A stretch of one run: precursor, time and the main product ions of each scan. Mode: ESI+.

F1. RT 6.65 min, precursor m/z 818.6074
184.073, 16;
760.587, 100;
818.616, 68

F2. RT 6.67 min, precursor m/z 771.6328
184.072, 19;
599.499, 10;
723.495, 14;
760.586, 100;
761.592, 4

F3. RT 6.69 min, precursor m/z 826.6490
184.072, 12;
766.576, 6;
766.610, 8;
768.592, 100;
826.639, 50

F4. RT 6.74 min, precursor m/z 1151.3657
184.073, 5;
723.496, 6;
760.587, 81;
761.589, 6;
782.568, 100;
783.573, 6;
1151.366, 34

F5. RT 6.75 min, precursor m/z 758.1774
124.999, 3;
184.072, 100

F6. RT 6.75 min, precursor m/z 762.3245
124.999, 3;
184.073, 100;
185.076, 34;
186.077, 14;
760.166, 5

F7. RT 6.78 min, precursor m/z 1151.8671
184.071, 6;
599.522, 7;
723.489, 5;
734.549, 6;
735.536, 5;
760.585, 95;
761.592, 100;
782.520, 11;
782.563, 52;
782.599, 12;
783.567, 50;
808.573, 6;
856.592, 15;
857.581, 7

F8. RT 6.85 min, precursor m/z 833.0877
146.980, 4;
627.535, 7;
628.543, 4;
649.516, 100;
650.521, 35;
773.509, 80;
774.516, 39;
833.087, 18

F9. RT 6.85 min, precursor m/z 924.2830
281.061, 2;
341.015, 2;
355.067, 5;
355.079, 7;
371.104, 12;
415.037, 3;
429.088, 13;
445.112, 4;
503.086, 3;
786.617, 13;
810.597, 5;
889.205, 4;
889.250, 13;
924.273, 100

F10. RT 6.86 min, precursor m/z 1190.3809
184.072, 5;
625.515, 4;
749.511, 6;
786.601, 71;
787.609, 4;
808.583, 100;
809.591, 6;
1190.390, 30

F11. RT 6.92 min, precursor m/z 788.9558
124.999, 6;
184.073, 100;
185.075, 52;
186.077, 25;
786.093, 13

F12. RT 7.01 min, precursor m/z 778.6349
184.072, 13;
616.179, 3;
637.557, 6;
720.590, 100;
778.627, 60

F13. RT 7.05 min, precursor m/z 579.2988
301.141, 100;
579.291, 22

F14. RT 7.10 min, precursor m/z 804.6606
184.073, 11;
746.607, 100;
804.654, 23

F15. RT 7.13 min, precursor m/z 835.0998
146.982, 10;
184.072, 17;
491.256, 7;
629.544, 17;
630.558, 10;
651.535, 98;
652.540, 62;
747.603, 15;
775.527, 100;
776.531, 77;
809.599, 6;
813.626, 6;
831.933, 5;
835.100, 24

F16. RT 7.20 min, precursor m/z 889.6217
184.071, 25;
219.176, 57;
362.169, 8;
524.275, 13;
581.324, 8;
686.378, 20;
742.450, 17;
743.440, 13;
743.472, 10;
762.612, 8;
788.612, 24;
799.516, 100;
802.607, 15;
807.640, 30

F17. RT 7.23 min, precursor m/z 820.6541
184.072, 15;
762.604, 100

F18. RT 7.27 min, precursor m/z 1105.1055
264.270, 9;
516.509, 4;
517.515, 4;
534.524, 100;
535.528, 99;
552.535, 48;
553.541, 49

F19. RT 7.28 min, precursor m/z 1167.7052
616.176, 62;
640.631, 3;
788.621, 10;
789.626, 3;
964.741, 2;
1167.706, 100

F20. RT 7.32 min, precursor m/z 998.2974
281.051, 4;
341.013, 4;
355.070, 13;
371.101, 15;
429.087, 10;
445.119, 10;
503.112, 7;
579.534, 23;
720.556, 29;
810.600, 5;
811.677, 3;
921.608, 2;
963.250, 10;
998.295, 100

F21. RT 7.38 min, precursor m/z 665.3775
159.078, 3;
215.143, 8;
241.063, 3;
259.073, 6;
271.206, 3;
297.129, 4;
361.103, 5;
455.139, 3;
485.285, 4;
511.208, 13;
567.264, 85;
623.327, 98;
648.556, 5;
665.372, 100

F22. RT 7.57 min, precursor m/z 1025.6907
183.137, 54;
413.270, 10;
635.519, 15;
771.536, 2;
801.484, 3;
801.507, 2;
821.666, 2;
840.467, 2;
965.664, 5;
990.632, 6;
990.667, 9;
994.589, 3;
1008.700, 4;
1025.702, 100

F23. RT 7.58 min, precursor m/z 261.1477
98.974, 100;
99.978, 25;
141.002, 10;
159.999, 10;
201.056, 81;
202.106, 23

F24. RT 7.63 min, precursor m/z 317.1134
128.958, 7;
168.941, 2;
194.158, 2;
198.157, 2;
256.962, 19;
275.152, 4;
282.205, 5;
282.266, 4;
317.116, 100

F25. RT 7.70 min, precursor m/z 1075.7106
413.267, 13;
685.438, 65;
835.676, 3;
1015.613, 2;
1015.639, 2;
1075.715, 100

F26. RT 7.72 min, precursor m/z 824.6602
184.072, 14;
652.594, 4;
776.593, 6;
777.588, 1;
812.612, 2;
813.680, 30;
824.651, 100

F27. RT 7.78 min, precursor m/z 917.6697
652.601, 4;
776.593, 14;
835.668, 85;
917.669, 100

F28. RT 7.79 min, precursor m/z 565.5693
175.145, 1;
281.291, 9;
282.279, 15;
299.303, 7;
309.329, 8;
310.311, 20;
327.339, 7;
547.556, 1;
565.565, 100

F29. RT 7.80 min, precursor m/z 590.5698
133.086, 5;
151.088, 2;
177.110, 2;
195.122, 18;
247.194, 1;
247.210, 1;
291.235, 2;
308.299, 2;
310.315, 4;
328.324, 2;
391.335, 3;
573.386, 4;
573.414, 2;
590.568, 100

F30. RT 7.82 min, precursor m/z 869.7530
184.074, 8;
301.149, 1;
479.433, 1;
591.478, 1;
782.596, 2;
809.644, 3;
809.688, 1;
810.597, 1;
811.602, 2;
811.650, 4;
813.601, 1;
813.675, 11;
838.581, 1;
869.741, 100

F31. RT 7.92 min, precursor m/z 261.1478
98.977, 100;
140.000, 51;
140.978, 46;
141.002, 34;
158.991, 49;
159.998, 12;
160.008, 37;
200.996, 41;
201.023, 68;
226.186, 14

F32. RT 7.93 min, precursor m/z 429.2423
102.131, 5;
149.094, 5;
163.110, 12;
165.091, 53;
175.109, 6;
177.089, 9;
191.107, 5;
205.121, 8;
215.141, 5;
219.139, 8;
289.211, 5;
383.331, 5;
411.357, 5;
429.241, 100

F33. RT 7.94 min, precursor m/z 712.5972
321.255, 3;
339.292, 19;
413.311, 5;
439.343, 7;
453.358, 5;
467.369, 5;
523.468, 6;
537.479, 2;
652.120, 4;
677.567, 5;
695.522, 2;
695.544, 8;
695.580, 10;
712.597, 100

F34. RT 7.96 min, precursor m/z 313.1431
59.063, 5;
65.040, 6;
91.055, 92;
119.082, 4;
121.036, 7;
149.023, 100;
205.089, 43;
226.988, 6;
239.080, 7;
245.222, 6;
269.031, 6

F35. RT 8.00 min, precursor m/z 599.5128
59.062, 17;
133.068, 1;
209.076, 1;
231.098, 5;
413.271, 1;
497.886, 2;
564.491, 1;
564.531, 1;
599.514, 100

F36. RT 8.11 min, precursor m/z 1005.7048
199.074, 2;
219.174, 12;
255.136, 11;
311.199, 20;
367.265, 3;
423.324, 3;
658.381, 1;
764.433, 3;
820.483, 11;
876.554, 19;
932.614, 29;
988.671, 2;
1005.704, 100

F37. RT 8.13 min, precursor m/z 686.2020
149.022, 10;
167.034, 2;
205.085, 3;
279.161, 8;
341.019, 5;
343.018, 6;
355.075, 4;
356.071, 2;
357.069, 5;
391.284, 20;
429.092, 4;
430.090, 5;
431.081, 9;
686.199, 100

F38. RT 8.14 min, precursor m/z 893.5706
184.072, 1;
199.074, 4;
219.174, 21;
255.138, 5;
311.202, 2;
638.550, 1;
658.403, 1;
764.426, 6;
820.485, 11;
833.499, 1;
835.671, 2;
876.557, 16;
890.727, 2;
893.577, 100

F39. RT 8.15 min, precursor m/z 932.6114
199.074, 4;
219.173, 24;
255.137, 12;
311.201, 8;
367.253, 1;
602.332, 1;
714.466, 2;
764.433, 5;
820.493, 14;
845.444, 1;
850.674, 4;
872.562, 2;
876.553, 28;
932.610, 100

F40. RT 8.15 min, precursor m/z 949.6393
199.075, 2;
219.173, 20;
255.137, 7;
311.199, 7;
367.266, 1;
602.320, 1;
658.386, 1;
714.459, 1;
764.397, 1;
764.431, 5;
820.492, 9;
876.553, 18;
932.616, 18;
949.644, 100

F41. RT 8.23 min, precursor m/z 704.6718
59.062, 6;
184.073, 2;
309.250, 1;
314.162, 1;
370.354, 1;
457.270, 1;
585.335, 1;
589.564, 2;
617.171, 1;
628.607, 3;
669.597, 1;
687.517, 1;
687.545, 1;
704.666, 100

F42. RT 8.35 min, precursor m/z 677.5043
579.533, 28;
616.180, 10;
617.179, 100

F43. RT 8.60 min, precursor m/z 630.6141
252.268, 3;
262.263, 3;
264.267, 25;
282.276, 5;
352.349, 2;
352.373, 2;
413.357, 1;
463.486, 2;
505.009, 1;
570.295, 2;
612.598, 2;
612.626, 6;
613.539, 1;
630.616, 100

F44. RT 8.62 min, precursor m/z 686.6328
149.022, 36;
167.032, 8;
205.086, 11;
261.150, 4;
279.160, 37;
385.326, 13;
391.283, 100;
408.312, 5;
651.580, 5;
651.607, 6;
669.598, 8

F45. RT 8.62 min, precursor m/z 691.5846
301.141, 30;
413.266, 100;
691.585, 9

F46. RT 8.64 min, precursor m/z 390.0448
88.113, 26;
111.093, 28;
149.022, 40;
167.039, 29;
281.239, 34;
348.987, 25;
349.059, 55;
355.069, 35;
355.252, 43;
355.274, 49;
355.289, 74;
373.160, 41;
373.284, 26;
373.322, 100

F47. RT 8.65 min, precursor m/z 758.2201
147.065, 1;
184.073, 5;
207.031, 1;
221.082, 2;
281.050, 10;
326.964, 1;
341.019, 5;
355.069, 4;
415.037, 4;
429.087, 6;
503.108, 9;
758.221, 100

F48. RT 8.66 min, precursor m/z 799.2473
59.063, 4;
149.022, 9;
184.075, 2;
279.152, 4;
391.283, 30;
392.287, 31;
408.308, 2;
521.489, 2;
737.439, 12;
737.469, 4;
739.137, 2;
739.426, 2;
739.473, 4;
799.245, 100

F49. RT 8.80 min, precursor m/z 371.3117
59.063, 21;
88.112, 7;
129.052, 27;
147.062, 7;
164.955, 5;
166.951, 32;
259.190, 13;
266.970, 10;
266.998, 7;
268.975, 100;
270.210, 3;
308.978, 4;
354.262, 4;
354.375, 12

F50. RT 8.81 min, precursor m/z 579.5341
301.141, 100;
579.534, 12

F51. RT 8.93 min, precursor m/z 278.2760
98.975, 3;
121.028, 4;
149.022, 100;
158.011, 10;
205.086, 18

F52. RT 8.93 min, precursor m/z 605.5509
215.139, 2;
223.053, 2;
271.207, 2;
279.117, 3;
335.173, 3;
493.187, 1;
549.241, 1;
603.621, 1;
605.545, 100

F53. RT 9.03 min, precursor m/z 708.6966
59.062, 9;
88.112, 8;
407.315, 52;
409.329, 46;
411.346, 45;
429.246, 3;
430.240, 6;
435.348, 7;
575.497, 7;
593.530, 6;
603.537, 68;
691.578, 5;
691.731, 4;
708.691, 100

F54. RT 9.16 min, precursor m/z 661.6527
301.141, 15;
346.335, 6;
360.351, 7;
383.143, 4;
626.612, 100;
661.647, 15

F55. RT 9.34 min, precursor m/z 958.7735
301.141, 27;
680.621, 100;
958.775, 32

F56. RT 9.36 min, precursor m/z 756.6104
337.242, 13;
397.297, 2;
636.536, 1;
696.585, 26;
756.607, 100

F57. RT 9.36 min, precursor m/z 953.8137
149.023, 4;
205.086, 8;
279.159, 35;
360.352, 6;
640.628, 100;
658.641, 6;
675.666, 52;
953.809, 43

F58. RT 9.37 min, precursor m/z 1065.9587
149.022, 10;
279.157, 8;
360.352, 3;
391.284, 100;
408.314, 6;
640.630, 66;
641.589, 4;
658.639, 5;
675.666, 40;
1005.894, 3;
1048.875, 14

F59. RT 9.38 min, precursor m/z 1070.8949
413.265, 66;
663.453, 3;
680.622, 67;
1070.895, 100

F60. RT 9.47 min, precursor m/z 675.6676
360.351, 14;
640.628, 100;
675.661, 16

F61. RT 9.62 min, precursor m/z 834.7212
575.502, 89;
577.518, 5;
603.534, 32;
817.693, 4;
834.714, 100

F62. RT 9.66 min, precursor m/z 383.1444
301.140, 100;
383.148, 11

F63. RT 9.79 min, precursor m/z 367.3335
88.112, 100;
89.116, 35

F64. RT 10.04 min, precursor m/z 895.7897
547.472, 18;
548.476, 28;
550.488, 21;
573.487, 53;
574.490, 91;
575.502, 57;
576.505, 100;
596.476, 15;
597.488, 14;
598.490, 32;
622.489, 33;
623.501, 21;
624.505, 44;
878.733, 87

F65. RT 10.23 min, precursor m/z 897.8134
287.237, 10;
550.490, 8;
575.503, 68;
576.506, 100;
577.519, 12;
578.522, 21;
597.488, 8;
598.491, 16;
599.503, 12;
600.507, 23;
623.503, 16;
624.507, 37;
626.523, 17;
880.748, 57

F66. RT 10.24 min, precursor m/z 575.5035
135.118, 1;
149.022, 21;
150.027, 6;
205.085, 15;
206.089, 8;
263.238, 1;
279.157, 30;
280.164, 26;
296.186, 2;
297.194, 2;
575.504, 100

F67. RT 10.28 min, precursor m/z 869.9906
575.486, 25;
575.506, 100;
577.523, 75;
603.533, 51;
782.531, 87;
811.586, 89;
811.610, 30;
811.636, 59;
811.654, 89

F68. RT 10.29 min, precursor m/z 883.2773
578.811, 16;
579.823, 20;
580.827, 10;
580.857, 1;
581.830, 4;
581.889, 2;
609.912, 1;
610.854, 3;
610.877, 6;
611.880, 9;
612.887, 5;
613.894, 2;
880.469, 1;
883.272, 100

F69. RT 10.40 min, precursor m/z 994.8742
88.113, 10;
373.212, 1;
603.533, 3;
603.562, 1;
647.510, 1;
695.567, 1;
854.715, 1;
854.744, 2;
959.803, 1;
977.794, 1;
977.826, 1;
979.759, 2;
979.791, 1;
994.866, 100

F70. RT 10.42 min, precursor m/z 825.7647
524.471, 3;
525.476, 4;
526.474, 3;
549.468, 1;
549.491, 2;
550.493, 10;
551.494, 20;
552.496, 23;
553.508, 8;
554.511, 6;
578.523, 1;
579.526, 5;
580.525, 5;
825.762, 100

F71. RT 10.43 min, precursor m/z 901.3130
577.520, 7;
578.517, 19;
579.526, 22;
580.527, 5;
601.517, 100;
602.522, 68;
603.533, 45;
604.536, 30;
613.889, 11;
627.526, 6;
629.553, 4;
883.765, 13;
884.777, 16;
901.316, 14

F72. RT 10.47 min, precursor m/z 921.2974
612.888, 1;
613.890, 6;
614.894, 19;
615.897, 29;
616.900, 26;
617.899, 1;
633.863, 1;
918.363, 2;
921.308, 100

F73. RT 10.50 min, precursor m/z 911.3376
605.838, 7;
606.847, 84;
607.856, 100;
608.861, 92;
609.867, 76;
610.873, 60;
611.879, 43;
612.888, 25;
613.891, 9;
908.392, 3

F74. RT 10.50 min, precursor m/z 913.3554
607.851, 11;
608.861, 90;
609.867, 100;
610.873, 88;
611.879, 65;
612.885, 41;
613.893, 18;
910.404, 4

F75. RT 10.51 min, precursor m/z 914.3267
608.859, 7;
609.865, 49;
610.872, 53;
611.877, 45;
612.884, 30;
613.891, 14;
614.894, 2;
911.409, 2;
914.326, 100

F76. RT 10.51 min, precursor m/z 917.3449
611.878, 25;
612.884, 78;
613.890, 61;
614.896, 18;
914.411, 4;
917.343, 100

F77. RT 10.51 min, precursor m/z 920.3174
612.885, 4;
613.892, 47;
614.895, 93;
615.898, 100;
616.904, 8

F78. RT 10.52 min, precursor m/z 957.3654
59.063, 5;
626.514, 1;
674.516, 1;
954.286, 1;
957.368, 100

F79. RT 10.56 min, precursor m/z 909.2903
579.534, 1;
604.833, 8;
605.837, 9;
606.847, 8;
607.857, 8;
608.857, 8;
609.864, 6;
610.844, 1;
610.879, 4;
611.874, 3;
612.886, 2;
621.554, 1;
719.582, 1;
909.292, 100

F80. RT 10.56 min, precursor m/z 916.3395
610.871, 4;
611.878, 41;
612.885, 37;
613.890, 16;
614.893, 2;
916.338, 100

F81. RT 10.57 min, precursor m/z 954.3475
602.523, 21;
603.529, 38;
604.535, 60;
605.545, 40;
606.542, 24;
628.538, 20;
630.553, 23;
653.550, 47;
654.552, 100;
655.556, 49;
656.572, 30;
936.808, 75;
937.813, 59;
954.342, 98

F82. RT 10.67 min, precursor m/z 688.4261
149.021, 50;
167.034, 22;
179.183, 12;
215.185, 14;
280.174, 36;
281.174, 27;
327.259, 27;
369.349, 100;
391.265, 13;
391.286, 17;
392.289, 32;
393.279, 74;
393.304, 29;
671.514, 11

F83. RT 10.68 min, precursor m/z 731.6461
59.062, 19;
184.076, 1;
363.180, 2;
384.368, 4;
385.383, 3;
409.375, 3;
695.585, 8;
731.644, 100

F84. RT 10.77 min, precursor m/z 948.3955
603.546, 1;
610.865, 1;
611.876, 8;
612.881, 6;
613.893, 2;
627.537, 1;
642.929, 1;
643.936, 15;
644.942, 12;
645.944, 4;
649.521, 1;
931.555, 1;
931.767, 1;
948.393, 100

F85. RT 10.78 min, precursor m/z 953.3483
605.552, 39;
606.551, 24;
607.559, 10;
608.562, 8;
630.556, 4;
651.523, 11;
652.550, 4;
653.556, 8;
654.567, 4;
679.557, 4;
846.547, 6;
935.807, 9;
936.799, 6;
953.356, 100

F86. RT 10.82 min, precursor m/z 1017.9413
369.351, 33;
649.581, 1;
737.694, 1;
935.791, 2;
959.802, 6;
1017.934, 100

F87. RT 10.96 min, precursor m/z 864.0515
536.524, 3;
563.538, 45;
564.542, 100;
577.508, 4;
578.526, 5;
589.538, 7;
590.561, 22;
591.581, 4;
592.577, 10;
603.522, 5;
604.540, 12;
617.593, 3;
846.745, 4;
846.805, 16

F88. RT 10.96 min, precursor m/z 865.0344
563.537, 22;
564.546, 100;
565.544, 79;
567.576, 11;
577.519, 11;
579.535, 20;
579.550, 10;
590.559, 18;
591.536, 9;
591.571, 23;
593.586, 14;
605.540, 11;
847.796, 35;
847.874, 7

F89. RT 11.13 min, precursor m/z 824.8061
523.514, 14;
537.500, 13;
537.529, 8;
551.531, 100;
565.555, 56;
579.539, 4;
579.574, 10;
764.578, 4;
807.781, 20

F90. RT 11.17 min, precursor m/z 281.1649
121.028, 3;
122.032, 3;
149.022, 53;
150.026, 80;
151.028, 100;
205.087, 4;
206.088, 7;
207.090, 18;
281.164, 20

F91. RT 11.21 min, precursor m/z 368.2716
88.112, 100;
89.116, 51;
90.119, 8

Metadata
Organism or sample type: Mus musculus
Sample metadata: time: 24 weeks of age; material: plasma; strain: C57BL/6; treatment: control diet
Data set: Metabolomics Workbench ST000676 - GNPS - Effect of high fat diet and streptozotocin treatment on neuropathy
